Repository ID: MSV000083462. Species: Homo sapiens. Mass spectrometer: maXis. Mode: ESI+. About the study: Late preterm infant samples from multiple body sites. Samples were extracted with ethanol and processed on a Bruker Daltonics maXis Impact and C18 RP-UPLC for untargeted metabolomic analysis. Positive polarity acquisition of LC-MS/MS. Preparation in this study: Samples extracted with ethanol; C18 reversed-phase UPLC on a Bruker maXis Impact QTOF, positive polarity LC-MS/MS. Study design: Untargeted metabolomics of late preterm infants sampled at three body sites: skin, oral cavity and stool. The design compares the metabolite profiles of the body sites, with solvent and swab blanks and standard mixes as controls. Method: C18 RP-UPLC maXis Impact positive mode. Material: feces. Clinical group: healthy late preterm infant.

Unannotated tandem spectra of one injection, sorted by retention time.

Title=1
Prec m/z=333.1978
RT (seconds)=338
Mass,relative abundance [%]
105.033,26
149.058,100
150.060,9
215.021,4
333.200,13

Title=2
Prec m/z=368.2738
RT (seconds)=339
Mass,relative abundance [%]
81.069,7
85.028,100
95.084,7
107.083,5
109.099,6
119.083,4
123.114,5
133.099,7
144.100,20
147.115,5
163.145,5
189.160,13
368.274,67

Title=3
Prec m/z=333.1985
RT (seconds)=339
Mass,relative abundance [%]
105.032,30
149.057,100
150.061,10
215.018,5
333.197,10

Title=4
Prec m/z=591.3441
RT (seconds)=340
Mass,relative abundance [%]
125.094,11
133.062,10
141.016,11
223.072,28
224.077,11
225.089,13
227.125,21
397.171,11
397.303,53
398.181,27
398.307,13
399.151,19
400.158,12
401.209,11
557.258,12
575.272,100
576.272,27
591.344,10

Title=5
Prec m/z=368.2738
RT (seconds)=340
Mass,relative abundance [%]
81.069,6
85.028,100
86.031,4
95.083,6
107.084,5
109.099,6
119.084,4
123.115,7
133.099,6
144.099,20
147.114,5
189.160,9
207.173,5
368.274,54

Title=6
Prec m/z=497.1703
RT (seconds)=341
Mass,relative abundance [%]
233.074,29
234.076,3
261.106,2
305.094,1
381.088,27
382.092,7
497.170,100

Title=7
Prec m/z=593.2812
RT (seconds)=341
Mass,relative abundance [%]
107.048,9
223.072,23
224.080,14
225.087,12
237.088,13
337.096,8
371.204,11
388.162,8
397.301,18
398.181,22
399.155,14
400.156,9
401.169,12
557.263,9
575.272,74
576.275,35
591.322,10
591.397,100

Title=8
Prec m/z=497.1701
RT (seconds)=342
Mass,relative abundance [%]
129.049,2
233.074,32
234.077,4
261.106,2
277.064,5
381.088,31
382.092,8
497.170,100

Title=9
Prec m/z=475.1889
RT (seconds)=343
Mass,relative abundance [%]
105.032,25
106.034,4
117.088,4
149.022,11
149.057,100
150.059,11
161.034,6
163.072,48
164.075,5
193.084,4
257.095,10
261.100,4
355.162,12
361.122,10
415.178,16
473.296,5

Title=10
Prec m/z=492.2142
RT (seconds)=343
Mass,relative abundance [%]
105.031,25
129.050,7
149.022,16
149.057,100
150.061,10
163.072,48
164.075,5
193.083,6
233.074,21
277.062,25
295.118,4
381.090,22
489.304,6

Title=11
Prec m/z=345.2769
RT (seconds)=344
Mass,relative abundance [%]
85.027,100
86.030,4
91.054,4
105.032,41
109.099,4
144.099,16
163.072,37
164.076,5
183.171,6
285.203,14
345.276,11

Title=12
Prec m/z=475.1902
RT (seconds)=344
Mass,relative abundance [%]
93.070,6
105.032,43
109.101,6
145.100,9
149.020,35
149.057,68
159.064,6
161.033,13
163.073,100
164.077,13
257.097,18
355.160,24
356.174,6
361.121,8
415.179,30
473.287,12
473.317,13
475.196,24

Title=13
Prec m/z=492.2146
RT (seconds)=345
Mass,relative abundance [%]
105.032,41
105.068,9
129.049,15
133.098,8
135.114,11
147.113,8
149.020,58
149.056,64
150.063,9
163.072,100
164.076,17
233.073,15
277.063,59
375.134,24
381.087,16
489.319,22
490.279,7
490.318,13

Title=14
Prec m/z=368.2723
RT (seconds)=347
Mass,relative abundance [%]
85.027,24
95.083,6
109.099,4
134.982,26
152.991,90
162.976,53
180.986,100
181.990,5
198.997,16
215.021,5
368.272,15

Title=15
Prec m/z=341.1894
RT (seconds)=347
Mass,relative abundance [%]
85.027,8
91.052,7
93.067,6
105.031,85
106.035,7
131.084,6
147.116,6
153.088,5
163.072,100
163.106,6
164.077,12
215.019,6
242.112,4
267.060,5
280.256,11
341.189,22

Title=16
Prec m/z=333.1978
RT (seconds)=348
Mass,relative abundance [%]
105.032,27
149.057,100
150.059,11
215.020,5
333.198,4

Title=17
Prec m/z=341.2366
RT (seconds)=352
Mass,relative abundance [%]
81.072,6
87.053,6
88.037,10
91.053,5
93.069,5
95.047,5
105.032,100
105.069,6
107.082,7
109.102,5
133.058,19
135.113,7
145.096,8
153.088,6
163.072,85
164.076,7
229.072,5
231.087,6

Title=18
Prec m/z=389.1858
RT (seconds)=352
Mass,relative abundance [%]
85.027,13
91.053,11
93.071,7
105.034,11
109.099,5
139.072,5
149.053,5
163.070,5
207.061,6
233.075,22
247.080,10
255.083,5
273.095,5
287.111,6
290.204,6
369.183,13
387.261,12
389.188,100

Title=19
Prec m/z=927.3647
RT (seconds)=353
Mass,relative abundance [%]
305.183,2
306.186,1
365.201,4
366.208,2
425.224,3
426.227,2
485.243,1
627.263,1
687.288,2
747.308,3
748.306,1
807.326,7
808.328,3
809.328,1
867.345,24
868.352,10
869.351,4
927.366,100

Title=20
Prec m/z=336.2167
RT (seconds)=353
Mass,relative abundance [%]
89.022,57
93.070,27
95.050,42
105.032,100
107.082,42
119.084,51
135.114,60
143.082,28
149.056,96
161.094,29
163.071,66
215.020,56
247.081,28
259.079,34
285.058,30
287.113,37
294.238,61
336.219,57

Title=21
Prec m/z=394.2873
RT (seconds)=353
Mass,relative abundance [%]
79.054,8
81.069,10
85.028,100
93.067,20
95.084,21
105.030,8
109.099,17
144.098,25
145.100,13
149.130,9
157.046,12
159.113,12
285.096,10
287.113,11
369.186,9
371.201,9
392.269,11
394.286,77

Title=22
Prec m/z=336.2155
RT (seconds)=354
Mass,relative abundance [%]
81.068,42
89.022,54
91.054,55
93.069,51
95.047,44
95.083,59
105.032,100
107.086,36
117.068,37
119.082,54
133.098,44
149.056,53
150.058,38
163.070,59
197.008,57
205.082,39
215.017,66
336.220,68

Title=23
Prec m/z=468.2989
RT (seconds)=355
Mass,relative abundance [%]
86.095,5
104.105,24
124.997,7
184.069,100
185.072,5
285.237,6
468.299,15

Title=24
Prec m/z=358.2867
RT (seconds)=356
Mass,relative abundance [%]
85.027,100
105.031,23
121.026,19
144.099,9
163.072,31
179.067,16
197.185,10
299.215,24
300.219,5
358.288,52

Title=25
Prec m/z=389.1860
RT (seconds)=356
Mass,relative abundance [%]
85.028,8
93.068,5
105.036,3
123.079,3
173.078,3
215.019,4
215.088,2
229.068,3
247.081,4
287.112,4
351.182,4
369.182,3
387.264,54
389.185,100

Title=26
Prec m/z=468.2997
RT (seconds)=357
Mass,relative abundance [%]
86.095,6
104.105,27
124.997,8
184.069,100
185.072,6
285.237,6
468.300,14

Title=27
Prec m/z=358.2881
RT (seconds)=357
Mass,relative abundance [%]
85.027,100
105.032,20
121.026,16
144.099,17
163.072,19
179.067,13
197.186,7
299.216,23
300.222,4
358.288,58

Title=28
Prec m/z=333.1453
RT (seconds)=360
Mass,relative abundance [%]
105.031,29
149.056,100
150.060,11
215.018,6

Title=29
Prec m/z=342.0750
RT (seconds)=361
Mass,relative abundance [%]
95.047,6
105.031,100
106.035,9
149.056,70
150.060,7
150.980,23
163.072,13
168.991,8
176.996,5
195.005,11
212.980,15
230.988,5
238.995,17
265.005,6
283.019,23

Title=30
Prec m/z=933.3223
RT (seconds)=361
Mass,relative abundance [%]
469.038,8
619.212,100
620.215,36
621.214,11
637.222,12
638.225,4

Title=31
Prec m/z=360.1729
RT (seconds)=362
Mass,relative abundance [%]
91.053,8
93.067,9
95.085,12
105.032,31
105.068,12
111.043,11
117.068,10
119.082,12
121.063,16
121.097,9
129.068,15
131.082,17
133.097,14
145.098,8
149.057,100
150.058,9
161.093,8
163.072,30

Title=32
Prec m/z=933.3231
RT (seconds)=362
Mass,relative abundance [%]
469.037,9
619.212,100
620.215,35
621.214,11
637.222,12

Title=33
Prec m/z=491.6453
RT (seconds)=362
Mass,relative abundance [%]
105.031,39
149.056,63
150.060,7
197.008,7
215.018,11
267.048,6
285.058,10
334.089,100
335.092,12
371.072,13
389.083,9
475.096,28
476.100,8

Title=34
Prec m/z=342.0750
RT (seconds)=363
Mass,relative abundance [%]
95.048,4
105.032,100
106.036,6
149.056,64
150.060,7
150.980,19
163.071,12
168.991,8
176.995,5
194.970,6
195.006,9
212.980,17
230.989,7
238.994,19
265.009,6
283.020,19

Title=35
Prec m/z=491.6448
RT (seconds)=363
Mass,relative abundance [%]
105.031,44
149.056,68
150.059,7
178.997,5
197.007,8
215.017,12
267.048,7
285.058,10
334.089,100
335.092,12
371.072,14
389.082,10
475.096,30
476.100,9

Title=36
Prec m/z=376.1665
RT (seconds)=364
Mass,relative abundance [%]
105.031,22
149.056,100
150.059,11

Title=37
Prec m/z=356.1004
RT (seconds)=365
Mass,relative abundance [%]
105.031,42
149.056,100
197.006,7
215.016,10
311.073,5

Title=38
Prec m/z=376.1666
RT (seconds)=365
Mass,relative abundance [%]
105.031,22
149.056,100
150.059,10

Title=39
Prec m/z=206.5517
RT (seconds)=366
Mass,relative abundance [%]
77.037,13
95.047,19
105.032,100
106.035,9
116.997,8
150.979,8
160.986,22
178.997,49
184.002,4
197.007,79
198.011,6
202.011,5

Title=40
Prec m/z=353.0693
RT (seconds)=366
Mass,relative abundance [%]
77.038,7
79.053,12
93.066,6
95.046,11
105.031,77
105.065,8
107.083,10
135.076,12
149.056,100
150.060,17
178.997,20
197.007,29
215.016,61
216.021,6
267.045,15
285.054,10
311.074,20
351.209,7

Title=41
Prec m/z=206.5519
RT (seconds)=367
Mass,relative abundance [%]
77.038,27
95.047,19
105.032,100
106.036,8
160.985,35
168.988,9
178.997,73
197.005,97
198.013,8

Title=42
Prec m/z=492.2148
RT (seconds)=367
Mass,relative abundance [%]
104.105,10
105.031,46
149.056,78
150.060,8
178.996,5
184.068,46
197.007,8
215.017,16
267.048,8
285.057,12
334.088,100
335.091,12
371.073,13
373.216,6
389.080,12
475.095,32
476.099,9

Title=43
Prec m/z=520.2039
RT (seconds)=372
Mass,relative abundance [%]
105.031,11
149.055,100
150.059,10
193.081,9

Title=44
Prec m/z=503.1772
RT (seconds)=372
Mass,relative abundance [%]
105.030,13
149.055,100
150.059,12
193.081,4

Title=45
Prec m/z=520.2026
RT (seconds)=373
Mass,relative abundance [%]
105.031,11
149.055,100
150.058,9
184.067,39
193.080,8
337.118,6

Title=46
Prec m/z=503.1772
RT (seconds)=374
Mass,relative abundance [%]
105.031,14
149.055,100
150.058,12
193.080,5

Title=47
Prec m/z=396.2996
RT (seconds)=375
Mass,relative abundance [%]
81.068,4
85.026,100
86.029,4
95.083,5
107.083,5
109.100,5
133.096,5
144.098,18
147.112,6
209.112,5
217.187,5
277.096,4
355.207,4
373.219,8
396.300,84

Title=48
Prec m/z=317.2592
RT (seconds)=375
Mass,relative abundance [%]
105.030,37
149.055,100
150.058,11

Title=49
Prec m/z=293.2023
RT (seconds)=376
Mass,relative abundance [%]
81.070,4
91.051,3
93.066,4
95.047,16
105.067,3
107.046,3
107.083,3
109.063,4
121.060,7
131.079,4
135.078,3
151.107,56
152.109,3
165.122,5
177.122,3
215.018,3
275.191,3
293.202,100

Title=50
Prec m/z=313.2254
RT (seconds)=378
Mass,relative abundance [%]
105.030,34
149.055,100
150.058,6
293.203,10
313.225,19

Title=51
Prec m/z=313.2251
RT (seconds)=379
Mass,relative abundance [%]
105.030,37
149.055,100
150.058,5
293.201,13
313.225,23

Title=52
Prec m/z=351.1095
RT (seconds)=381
Mass,relative abundance [%]
81.068,9
85.098,8
89.058,9
91.051,5
105.031,4
107.079,7
109.099,7
111.077,5
119.084,8
133.081,6
135.114,4
147.110,4
149.056,13
195.112,10
311.178,5
329.180,4
349.180,7
351.108,100

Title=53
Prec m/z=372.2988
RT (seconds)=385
Mass,relative abundance [%]
85.026,100
144.096,15
149.055,10
211.201,4
313.227,23
314.230,5
372.299,65

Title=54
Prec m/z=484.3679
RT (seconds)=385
Mass,relative abundance [%]
89.057,72
105.030,22
109.098,12
133.081,100
149.053,17
159.111,11
177.107,32
283.169,12
327.190,24
401.290,14
419.160,13
419.302,22
420.299,10
429.289,11
447.295,14
467.345,24
481.240,10
482.334,13

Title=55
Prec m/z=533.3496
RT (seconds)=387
Mass,relative abundance [%]
105.030,7
149.054,100
150.058,9
193.079,10
531.347,6
533.353,39

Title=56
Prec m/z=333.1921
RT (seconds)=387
Mass,relative abundance [%]
105.030,32
149.055,100
150.058,12

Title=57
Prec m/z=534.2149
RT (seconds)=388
Mass,relative abundance [%]
105.030,8
149.054,100
150.057,11
193.079,11
531.346,4

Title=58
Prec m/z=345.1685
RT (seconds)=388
Mass,relative abundance [%]
91.051,6
105.030,59
106.032,6
109.098,4
119.083,3
129.064,3
131.081,3
149.055,3
149.127,3
163.069,51
164.073,7
215.012,4
215.038,9
233.046,11
289.108,43
290.105,4
343.234,5
345.169,100

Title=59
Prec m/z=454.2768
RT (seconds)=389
Mass,relative abundance [%]
155.003,5
282.270,16
313.262,100
314.265,21

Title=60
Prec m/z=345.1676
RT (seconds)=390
Mass,relative abundance [%]
95.083,5
105.030,100
106.032,7
119.081,5
121.098,6
131.080,6
143.081,9
149.054,6
157.098,5
163.069,91
164.070,7
187.101,5
215.014,7
233.045,22
289.106,36
325.207,5
343.215,5
345.168,59

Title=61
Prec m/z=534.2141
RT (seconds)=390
Mass,relative abundance [%]
105.030,8
149.054,100
150.058,11
193.079,7
531.346,19
532.351,8

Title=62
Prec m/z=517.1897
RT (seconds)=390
Mass,relative abundance [%]
86.092,5
104.103,46
105.030,10
146.977,11
149.054,100
150.057,11
184.068,9
193.080,5
233.069,6
313.263,16
314.266,4
459.231,91
460.236,21
478.312,13
485.758,5
515.304,11
515.352,31

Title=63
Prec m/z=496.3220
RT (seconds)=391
Mass,relative abundance [%]
86.094,5
104.103,24
124.995,7
184.066,100
185.069,7
313.262,5
496.322,19

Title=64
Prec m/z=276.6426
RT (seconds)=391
Mass,relative abundance [%]
81.069,18
86.095,25
95.083,19
104.104,71
105.066,18
112.989,32
121.100,24
124.996,24
130.995,26
136.927,45
150.031,23
154.936,29
172.944,42
180.951,49
184.066,100
198.960,32
216.966,20
240.090,19

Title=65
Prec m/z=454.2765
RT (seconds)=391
Mass,relative abundance [%]
85.099,5
104.103,5
140.065,5
184.065,12
216.054,4
256.158,8
282.269,15
283.272,7
313.262,100
314.264,20

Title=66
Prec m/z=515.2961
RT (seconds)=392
Mass,relative abundance [%]
86.093,11
104.103,80
146.976,13
149.053,8
184.066,11
216.970,5
240.089,6
313.262,32
314.262,5
449.179,5
459.232,100
460.235,16
467.191,5
478.243,7
478.312,25
479.315,8
485.759,10
515.297,15

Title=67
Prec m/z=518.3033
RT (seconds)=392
Mass,relative abundance [%]
86.094,9
104.103,62
146.976,19
149.054,8
184.065,12
313.262,24
314.266,6
449.181,4
459.232,100
460.234,25
478.314,16
479.319,4
515.296,8
515.352,10
516.355,6
518.304,16

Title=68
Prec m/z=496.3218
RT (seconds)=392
Mass,relative abundance [%]
86.094,5
104.103,25
124.995,7
184.066,100
185.070,7
313.262,5
496.322,17

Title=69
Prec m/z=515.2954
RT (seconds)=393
Mass,relative abundance [%]
86.094,14
104.104,75
146.976,18
149.054,5
184.065,12
216.973,5
313.261,30
314.267,8
334.948,4
459.231,100
460.235,15
478.312,18
485.757,11
486.264,4
513.259,4
513.334,15
515.302,14

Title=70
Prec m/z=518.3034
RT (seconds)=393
Mass,relative abundance [%]
86.094,12
89.055,5
104.103,64
133.082,6
146.977,21
149.055,6
184.067,43
313.262,28
459.233,100
460.233,25
461.240,5
478.312,11
479.317,4
486.265,4
515.292,5
515.351,29
516.356,21
518.305,25

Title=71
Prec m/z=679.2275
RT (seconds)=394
Mass,relative abundance [%]
335.178,5
337.092,100
338.095,19
353.186,5
365.123,65
366.126,16

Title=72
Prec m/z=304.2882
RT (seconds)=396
Mass,relative abundance [%]
91.051,99
92.055,8
212.229,100
213.233,15
304.288,85

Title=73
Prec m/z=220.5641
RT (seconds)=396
Mass,relative abundance [%]
77.038,5
95.046,12
105.030,67
106.032,10
150.978,18
160.985,14
168.988,13
178.994,38
197.004,58
215.014,100
216.016,8
219.005,4

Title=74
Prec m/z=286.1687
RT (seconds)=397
Mass,relative abundance [%]
79.052,12
91.050,27
103.050,45
107.046,29
131.044,19
138.047,7
138.121,18
168.073,15
169.080,16
170.091,73
171.093,13
184.104,28
185.107,7
216.094,25
238.146,8
240.166,100
241.169,18
286.170,62
